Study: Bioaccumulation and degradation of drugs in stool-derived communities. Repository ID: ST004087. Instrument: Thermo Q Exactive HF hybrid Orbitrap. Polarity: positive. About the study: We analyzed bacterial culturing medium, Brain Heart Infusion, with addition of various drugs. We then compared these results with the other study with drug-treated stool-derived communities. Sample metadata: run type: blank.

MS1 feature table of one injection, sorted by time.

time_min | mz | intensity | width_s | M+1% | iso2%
2.09 | 145.1700 | 4.8e4 | 12 | - | -
2.09 | 201.9758 | 3.9e4 | 3 | - | -
2.09 | 253.9625 | 3.6e4 | 3 | - | -
2.10 | 214.0301 | 1.1e5 | 8 | - | -
2.10 | 168.9196 | 7.0e4 | 11 | - | -
2.10 | 177.1487 | 5.3e4 | 4 | - | -
2.10 | 232.0270 | 4.4e4 | 8 | - | -
2.10 | 90.9771 | 4.4e4 | 7 | - | -
2.10 | 109.1015 | 4.0e4 | 7 | - | -
2.10 | 194.1177 | 3.8e4 | 8 | - | -
2.10 | 221.1385 | 3.5e4 | 8 | - | -
2.10 | 149.9405 | 3.4e4 | 3 | - | -
2.11 | 116.0821 | 7.1e4 | 26 | - | -
2.11 | 188.1283 | 6.4e4 | 11 | - | -
2.11 | 152.0707 | 5.6e4 | 12 | - | -
2.11 | 386.8743 | 5.3e4 | 15 | - | -
2.11 | 149.1173 | 4.5e4 | 14 | - | -
2.11 | 332.8603 | 4.2e4 | 7 | - | -
2.11 | 294.2065 | 3.6e4 | 3 | - | -
2.11 | 335.8771 | 3.6e4 | 3 | - | -
2.11 | 98.9846 | 6.7e4 | 25 | - | -
2.11 | 184.9900 | 4.6e4 | 6 | - | -
2.11 | 330.1699 | 3.2e4 | 2 | - | -
2.11 | 196.9417 | 2.9e4 | 4 | - | -
2.12 | 235.1190 | 4.4e5 | 3 | 17 | -
2.12 | 117.0912 | 5.5e4 | 21 | - | -
2.12 | 208.1083 | 4.7e4 | 4 | - | -
2.12 | 185.1285 | 4.2e4 | 4 | - | -
2.12 | 371.8503 | 4.0e4 | 5 | - | -
2.12 | 228.0689 | 4.0e4 | 5 | - | -
2.12 | 158.9724 | 3.6e4 | 2 | - | -
2.12 | 167.1180 | 3.4e4 | 4 | - | -
2.13 | 60.0580 | 6.9e5 | 12 | 4 | -
2.13 | 176.1394 | 8.4e4 | 2 | - | -
2.13 | 595.5884 | 6.2e4 | 10 | - | -
2.13 | 95.0859 | 5.7e4 | 10 | - | -
2.13 | 197.1675 | 4.1e4 | 7 | - | -
2.13 | 105.0339 | 3.6e4 | 3 | - | -
2.13 | 137.9878 | 3.6e4 | 3 | - | -
2.13 | 104.0532 | 2.6e4 | 4 | - | -
